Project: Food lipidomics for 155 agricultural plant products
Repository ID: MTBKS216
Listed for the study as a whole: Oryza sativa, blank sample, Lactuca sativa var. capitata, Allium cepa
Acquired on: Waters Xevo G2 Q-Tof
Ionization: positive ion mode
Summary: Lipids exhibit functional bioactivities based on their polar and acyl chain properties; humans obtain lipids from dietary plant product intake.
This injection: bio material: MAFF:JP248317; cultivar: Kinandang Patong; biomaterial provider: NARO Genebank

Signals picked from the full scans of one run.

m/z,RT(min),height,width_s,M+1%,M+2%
139.0517,1.23,1.1e3,5,-,-
635.4268,1.24,1.9e3,5,36,-
155.1082,1.24,1.7e3,14,-,-
228.2024,1.24,1.4e3,2,-,-
255.1634,1.24,1.0e3,2,-,-
244.1576,1.24,9.1e2,2,-,-
283.1487,1.24,8.1e2,2,-,-
253.1789,1.24,7.2e2,2,-,-
185.0853,1.24,6.5e2,4,-,-
634.4198,1.24,1.6e3,3,-,-
137.0974,1.24,9.2e2,5,-,-
141.0908,1.24,7.8e2,3,-,-
317.2090,1.24,6.3e2,7,-,-
195.1049,1.25,1.1e3,14,-,-
267.1225,1.25,9.8e2,4,-,-
119.0924,1.25,8.4e2,5,-,-
225.1494,1.25,8.4e2,2,-,-
167.1075,1.25,1.6e3,16,-,-
229.1494,1.25,9.7e2,6,-,-
183.1427,1.26,8.0e2,2,-,-
165.0948,1.26,6.3e2,13,-,-
130.1591,1.26,6.2e2,8,-,-
185.1146,1.26,8.9e2,2,-,-
246.1742,1.26,8.4e2,12,-,-
272.1560,1.27,8.0e2,2,-,-
239.1551,1.27,6.9e2,8,-,-
318.1923,1.27,8.3e2,11,-,-
239.1338,1.27,7.2e2,2,-,-
297.2426,1.27,6.5e2,3,-,-
137.1015,1.27,7.1e2,2,-,-
193.1436,1.27,7.0e2,6,-,-
257.1389,1.28,8.2e2,6,-,-
157.0749,1.28,7.7e2,3,-,-
113.0617,1.28,7.3e2,10,-,-
239.1219,1.28,7.2e2,4,-,-
260.1465,1.29,1.3e3,4,-,-
257.2110,1.29,8.1e2,8,-,-
215.1629,1.29,6.1e2,8,-,-
245.1378,1.31,8.6e2,5,-,-
215.1285,1.31,6.8e2,11,-,-
181.1193,1.31,6.4e2,4,-,-
244.1545,1.34,9.2e2,6,-,-
283.1541,1.34,8.5e2,9,-,-
301.1395,1.34,8.4e2,6,-,-
281.1732,1.34,6.8e2,8,-,-
267.1202,1.34,6.1e2,7,-,-
213.1510,1.35,9.9e2,12,-,-
288.1821,1.35,9.1e2,8,-,-
309.2072,1.35,8.3e2,5,-,-
262.1625,1.36,1.3e3,4,-,-
211.0990,1.36,1.1e3,11,-,-
195.1378,1.36,1.1e3,5,-,-
267.1291,1.36,9.9e2,3,-,-
269.1382,1.36,8.6e2,35,-,-
490.2785,1.38,1.3e3,2,-,-
139.0477,1.38,1.1e3,4,-,-
251.1257,1.38,7.4e2,8,-,-
255.1177,1.38,6.6e2,4,-,-
171.1479,1.39,1.2e3,6,-,-
169.1240,1.39,7.8e2,7,-,-
361.2186,1.39,7.1e2,4,-,-
283.1573,1.39,6.4e2,9,-,-
245.1389,1.39,6.2e2,7,-,-
243.1194,1.40,1.0e3,9,-,-
271.1573,1.40,9.8e2,15,-,-
213.1465,1.40,9.4e2,14,-,-
276.1485,1.40,7.4e2,7,-,-
304.1768,1.40,7.1e2,6,-,-
213.1128,1.41,1.4e3,40,-,-
229.1431,1.41,1.2e3,5,-,-
393.2581,1.41,1.1e3,4,-,-
199.1675,1.41,7.6e2,5,-,-
353.2700,1.42,1.2e3,5,-,-
274.1686,1.42,9.5e2,13,-,-
371.2806,1.42,9.5e2,5,-,-
195.1411,1.42,8.9e2,3,-,-
258.1695,1.42,7.0e2,2,-,-
267.1449,1.43,1.0e3,6,-,-
318.1946,1.43,1.0e3,3,-,-
225.1108,1.43,1.0e3,4,-,-
239.1598,1.43,8.3e2,3,-,-
257.1344,1.43,7.2e2,5,-,-
237.1502,1.43,6.6e2,11,-,-
251.1847,1.44,1.4e3,10,-,-
293.2105,1.44,9.6e2,12,-,-
243.1597,1.44,9.0e2,6,-,-
311.1819,1.44,5.9e2,12,-,-
295.1865,1.45,1.2e3,3,-,-
146.9781,1.45,9.5e2,4,-,-
193.1231,1.45,6.6e2,3,-,-
225.1885,1.45,6.5e2,9,-,-
101.0587,1.45,6.1e2,4,-,-
170.1301,1.45,1.7e3,20,-,-
253.1463,1.45,1.0e3,15,-,-
255.2309,1.45,7.2e2,2,-,-
225.1493,1.45,6.5e2,15,-,-
271.1918,1.45,8.5e2,7,-,-
262.1627,1.45,6.9e2,6,-,-
237.1103,1.45,6.4e2,9,-,-
267.1575,1.46,8.5e2,3,-,-
139.0759,1.46,7.8e2,12,-,-
253.1765,1.46,6.4e2,9,-,-
195.1004,1.46,6.3e2,10,-,-
335.1955,1.47,9.6e2,4,-,-
165.0921,1.47,8.9e2,9,-,-
274.1748,1.47,7.2e2,5,-,-
311.2889,1.48,1.5e3,5,-,-
244.1565,1.48,1.0e3,10,-,-
391.2799,1.48,8.7e2,9,-,-
255.1605,1.50,1.4e3,16,-,-
311.2949,1.50,1.4e3,22,-,-
193.1274,1.50,1.2e3,8,-,-
139.0505,1.50,9.8e2,16,-,-
137.0968,1.50,8.8e2,9,-,-
262.1682,1.50,8.6e2,6,-,-
302.2029,1.50,7.6e2,7,-,-
163.1305,1.50,6.2e2,6,-,-
495.3229,1.50,5.9e2,7,-,-
269.2479,1.51,1.9e3,18,25,-
141.0917,1.51,1.0e3,19,-,-
241.1439,1.51,1.0e3,15,-,-
316.1762,1.51,7.3e2,4,-,-
265.1454,1.51,6.9e2,4,-,-
320.2218,1.51,6.0e2,8,-,-
188.9589,1.53,1.3e3,24,-,-
151.0990,1.53,7.5e2,13,-,-
283.1520,1.53,7.0e2,8,-,-
297.2395,1.53,7.0e2,6,-,-
260.1492,1.55,1.3e3,25,-,-
225.1162,1.55,1.1e3,8,-,-
197.1181,1.55,1.0e3,29,-,-
213.1513,1.55,8.2e2,7,-,-
487.2887,1.57,1.9e3,5,-,-
696.4282,1.57,1.6e3,7,-,-
227.2007,1.57,1.3e3,14,-,-
288.1808,1.57,1.2e3,10,-,-
211.0975,1.57,9.3e2,12,-,-
193.1208,1.57,8.0e2,12,-,-
301.2189,1.57,7.9e2,8,-,-
255.1982,1.57,7.6e2,25,-,-
227.0861,1.57,7.2e2,4,-,-
300.2886,1.58,1.0e3,8,-,-
223.1374,1.58,7.9e2,9,-,-
301.2110,1.58,6.4e2,8,-,-
263.2379,1.58,6.3e2,7,-,-
483.3352,1.58,6.1e2,5,-,-
281.2487,1.59,1.8e3,3,-,-
141.0929,1.59,1.2e3,8,-,-
299.2636,1.59,1.1e3,9,-,-
246.1691,1.59,1.1e3,6,-,-
139.1136,1.59,6.3e2,22,-,-
370.3278,1.59,6.0e2,6,-,-
271.1569,1.59,6.4e2,13,-,-
246.1390,1.59,6.3e2,4,-,-
170.1277,1.60,1.5e3,12,-,-
280.1604,1.60,8.4e2,6,-,-
209.1173,1.61,1.1e3,23,-,-
185.0817,1.61,9.7e2,14,-,-
317.2018,1.61,8.8e2,3,-,-
129.1041,1.61,8.1e2,26,-,-
151.0998,1.61,5.9e2,3,-,-
171.1077,1.62,6.1e2,5,-,-
149.9316,1.63,1.9e3,36,-,-
482.3169,1.63,1.2e3,4,-,-
251.1859,1.63,8.6e2,18,-,-
185.1213,1.63,7.9e2,4,-,-
274.1682,1.64,1.0e3,5,-,-
141.0908,1.64,9.6e2,4,-,-
269.1717,1.64,7.9e2,9,-,-
255.2363,1.64,6.5e2,3,-,-
101.0582,1.64,5.9e2,6,-,-
269.2450,1.65,1.9e3,12,-,-
253.1412,1.65,1.2e3,4,-,-
111.0819,1.65,7.9e2,2,-,-
285.1690,1.65,7.4e2,5,-,-
301.2268,1.65,7.1e2,6,-,-
262.1642,1.66,7.6e2,6,-,-
241.2179,1.66,7.1e2,4,-,-
403.2327,1.67,8.9e2,10,-,-
355.2945,1.67,6.6e2,4,-,-
578.3969,1.68,1.3e3,4,-,-
609.2329,1.68,1.0e3,3,-,-
171.1497,1.70,1.4e3,33,-,-
190.9598,1.70,1.2e3,12,-,-
640.2915,1.70,1.1e3,4,-,-
170.1330,1.70,9.4e2,4,-,-
255.2021,1.70,8.2e2,6,-,-
153.0947,1.71,1.0e3,5,-,-
139.0761,1.72,9.2e2,12,-,-
209.1200,1.72,8.8e2,13,-,-
295.1928,1.72,6.4e2,9,-,-
179.1074,1.72,6.2e2,7,-,-
245.1401,1.73,1.4e3,2,-,-
305.2479,1.73,9.9e2,10,-,-
260.1482,1.73,9.1e2,8,-,-
276.1435,1.73,8.0e2,6,-,-
267.1573,1.73,7.5e2,8,-,-
229.1092,1.73,6.2e2,7,-,-
253.1461,1.75,1.2e3,8,-,-
139.0464,1.75,9.0e2,8,-,-
151.1006,1.75,8.3e2,3,-,-
283.2677,1.75,7.8e2,7,-,-
244.1625,1.75,7.2e2,10,-,-
169.1231,1.75,5.9e2,13,-,-
301.2248,1.76,1.1e3,7,-,-
281.2444,1.76,9.3e2,9,-,-
255.1575,1.76,9.3e2,15,-,-
195.1028,1.76,8.4e2,16,-,-
199.1334,1.76,6.8e2,9,-,-
185.0794,1.76,6.5e2,19,-,-
298.2771,1.76,6.0e2,10,-,-
518.3136,1.79,1.6e3,6,-,-
171.1021,1.79,1.6e3,22,-,-
201.1120,1.79,1.3e3,15,-,-
251.1695,1.79,9.4e2,7,-,-
246.1705,1.79,8.2e2,12,-,-
286.1667,1.79,6.9e2,6,-,-
188.9653,1.79,6.3e2,10,-,-
438.3757,1.79,6.1e2,7,-,-
235.1333,1.79,5.9e2,9,-,-
526.4341,1.82,7.0e2,18,-,-
205.0876,1.83,1.2e3,11,-,-
199.0985,1.83,7.0e2,24,-,-
355.2822,1.83,6.7e2,8,-,-
391.2857,1.84,1.2e3,12,-,-
281.2481,1.84,1.0e3,14,-,-
211.1009,1.84,8.6e2,4,-,-
229.1056,1.84,8.5e2,2,-,-
487.2976,1.85,1.7e3,4,-,-
229.1427,1.85,1.2e3,10,20,-
267.1536,1.85,6.4e2,8,-,-
244.1568,1.85,6.4e2,4,-,-
677.3759,1.86,1.8e3,4,-,-
199.1720,1.86,1.0e3,29,-,-
228.2330,1.86,7.9e2,16,-,-
255.1973,1.88,7.3e2,15,-,-
225.1136,1.92,1.1e3,22,-,-
109.0998,1.92,8.6e2,10,-,-
267.1590,1.92,7.1e2,12,-,-
521.3505,1.93,7.5e2,8,-,-
193.1419,1.93,6.4e2,9,-,-
229.1470,1.95,1.1e3,5,-,-
119.0840,1.97,6.8e2,9,-,-
234.1358,1.97,6.8e2,7,-,-
274.1580,1.97,6.5e2,12,-,-
295.1915,1.99,1.1e3,4,-,-
336.3185,1.99,1.1e3,6,-,-
283.2596,1.99,8.8e2,4,-,-
237.1490,1.99,7.5e2,22,-,-
297.2446,1.99,6.7e2,6,-,-
209.1162,2.00,8.8e2,5,-,-
245.1415,2.00,6.4e2,12,-,-
229.1435,2.02,1.4e3,11,-,-
190.9580,2.02,1.2e3,10,-,-
353.2698,2.02,1.0e3,7,-,-
239.1288,2.02,8.0e2,24,-,-
272.1496,2.02,7.3e2,7,-,-
274.1666,2.02,6.6e2,19,-,-
285.2414,2.03,1.1e3,4,-,-
193.1207,2.03,6.0e2,6,-,-
195.1013,2.03,5.9e2,11,-,-
275.2575,2.04,1.6e3,3,-,-
187.0968,2.04,8.3e2,25,-,-
353.2635,2.04,7.0e2,7,-,-
375.2501,2.04,6.9e2,5,-,-
598.3757,2.05,1.4e3,3,-,-
257.1390,2.05,6.8e2,8,-,-
253.1465,2.06,9.0e2,6,-,-
199.1710,2.06,8.9e2,9,-,-
482.4036,2.06,7.0e2,20,-,-
179.1054,2.06,6.3e2,9,-,-
321.2405,2.07,1.7e3,6,-,-
267.1549,2.07,1.2e3,6,-,-
502.2882,2.07,9.4e2,4,-,-
211.0980,2.07,9.0e2,14,-,-
255.1235,2.07,6.7e2,25,-,-
155.1077,2.08,1.4e3,13,-,-
197.1531,2.08,8.0e2,12,-,-
195.1392,2.08,7.1e2,7,-,-
179.1451,2.08,6.3e2,3,-,-
244.1549,2.10,1.1e3,11,-,-
227.1996,2.10,1.1e3,13,-,-
274.1621,2.10,8.1e2,6,-,-
341.3030,2.10,8.0e2,6,-,-
193.1446,2.10,6.6e2,6,-,-
391.2869,2.12,8.5e2,4,-,-
197.1173,2.12,8.0e2,6,-,-
246.1689,2.12,7.3e2,9,-,-
139.0438,2.12,7.2e2,11,-,-
159.1024,2.12,6.7e2,8,-,-
285.2111,2.12,6.6e2,6,-,-
201.1134,2.13,1.0e3,6,-,-
271.1585,2.13,6.3e2,7,-,-
190.9546,2.14,1.5e3,5,-,-
123.0811,2.14,1.2e3,34,-,-
215.1274,2.14,7.9e2,11,-,-
331.2846,2.15,1.1e3,5,-,-
497.3395,2.15,9.0e2,4,-,-
253.1365,2.15,7.2e2,5,-,-
146.9780,2.15,6.0e2,4,-,-
255.2354,2.16,1.4e3,5,-,-
354.3353,2.16,1.4e3,3,-,-
139.0769,2.16,6.6e2,35,-,-
408.2826,2.16,6.0e2,3,-,-
255.2319,2.17,1.8e3,5,-,-
241.1398,2.17,1.2e3,6,-,-
246.1376,2.17,7.8e2,8,-,-
262.1693,2.17,6.9e2,10,-,-
275.2588,2.18,7.2e2,4,-,-
262.1605,2.18,7.2e2,17,-,-
179.0707,2.20,8.6e2,5,-,-
311.1522,2.20,7.7e2,4,-,-
211.0997,2.20,7.4e2,6,-,-
512.3356,2.20,1.7e3,3,-,-
205.0825,2.20,1.2e3,7,-,-
171.1499,2.20,1.0e3,33,-,-
245.1395,2.20,6.6e2,20,-,-
127.0747,2.20,6.4e2,6,-,-
541.3289,2.21,1.4e3,4,-,-
187.0967,2.21,8.5e2,3,-,-
274.1672,2.21,8.5e2,4,-,-
157.0858,2.23,1.7e3,3,-,-
251.1895,2.23,7.8e2,3,-,-
190.9576,2.24,1.2e3,17,-,-
137.0974,2.24,5.9e2,12,-,-
542.3357,2.25,6.6e2,4,-,-
239.1625,2.25,6.4e2,5,-,-
193.1202,2.25,6.4e2,9,-,-
239.1257,2.26,9.6e2,6,-,-
357.2941,2.27,7.8e2,4,-,-
536.3803,2.28,1.5e3,7,-,-
255.1619,2.28,1.2e3,3,-,-
283.2634,2.28,9.6e2,11,-,-
241.1445,2.28,9.6e2,16,-,-
211.0951,2.28,7.4e2,2,-,-
267.1182,2.28,6.3e2,3,-,-
195.1364,2.28,1.1e3,3,-,-
127.1123,2.28,6.8e2,13,-,-
269.2498,2.30,1.0e3,6,-,-
253.1785,2.30,9.5e2,3,-,-
244.1529,2.30,7.5e2,4,-,-
271.1516,2.30,7.1e2,3,-,-
251.1871,2.30,1.1e3,6,-,-
311.2901,2.30,9.0e2,7,-,-
153.0883,2.30,8.6e2,5,-,-
195.1037,2.30,8.5e2,9,-,-
239.1339,2.30,7.4e2,11,-,-
304.1742,2.30,6.2e2,3,-,-
246.1741,2.31,7.9e2,7,-,-
650.4407,2.31,7.9e2,6,-,-
151.0986,2.31,7.7e2,27,-,-
283.1526,2.31,7.4e2,14,-,-
185.0813,2.31,7.1e2,18,-,-
167.0716,2.31,6.3e2,6,-,-
243.1225,2.31,8.1e2,11,-,-
496.3288,2.31,7.9e2,4,-,-
318.1918,2.31,6.2e2,6,-,-
256.2605,2.31,6.0e2,4,-,-
225.1454,2.33,9.0e2,2,-,-
211.1334,2.34,2.0e3,31,-,-
361.2924,2.34,1.4e3,6,-,-
676.4560,2.34,1.2e3,7,-,-
318.1884,2.34,1.1e3,6,-,-
352.3187,2.34,9.8e2,6,-,-
400.3390,2.34,6.6e2,3,-,-
199.1684,2.37,7.6e2,9,-,-
391.2939,2.37,6.8e2,7,-,-
276.1417,2.37,6.5e2,6,-,-
195.1006,2.39,6.8e2,7,-,-
677.4520,2.39,6.0e2,8,-,-
269.1361,2.40,9.3e2,3,-,-
546.3529,2.41,1.1e3,4,-,-
257.2701,2.41,9.1e2,2,-,-
580.3943,2.41,6.9e2,5,-,-
149.0264,2.42,1.2e3,5,-,-
215.1289,2.42,6.4e2,7,-,-
155.1068,2.43,1.3e3,21,-,-
295.1872,2.43,1.0e3,5,-,-
391.2816,2.44,1.3e3,12,-,-
195.1398,2.44,1.0e3,5,-,-
241.1424,2.44,9.2e2,7,-,-
193.1438,2.44,7.2e2,13,-,-
354.3392,2.44,6.6e2,8,-,-
215.1244,2.44,6.5e2,4,-,-
199.0973,2.44,7.4e2,4,-,-
263.1658,2.44,6.6e2,2,-,-
129.0959,2.44,6.5e2,2,-,-
253.1441,2.45,1.3e3,4,-,-
201.1172,2.45,9.1e2,4,-,-
113.0585,2.45,9.0e2,2,-,-
119.0891,2.45,7.6e2,10,-,-
387.1294,2.45,6.2e2,3,-,-
267.1592,2.46,9.9e2,9,-,-
115.0747,2.46,8.2e2,4,-,-
296.2619,2.46,8.0e2,3,-,-
187.0979,2.46,7.2e2,3,-,-
171.0647,2.46,6.3e2,3,-,-
241.1077,2.46,5.9e2,6,-,-
482.3265,2.46,1.2e3,3,-,-
269.2498,2.46,1.2e3,5,-,-
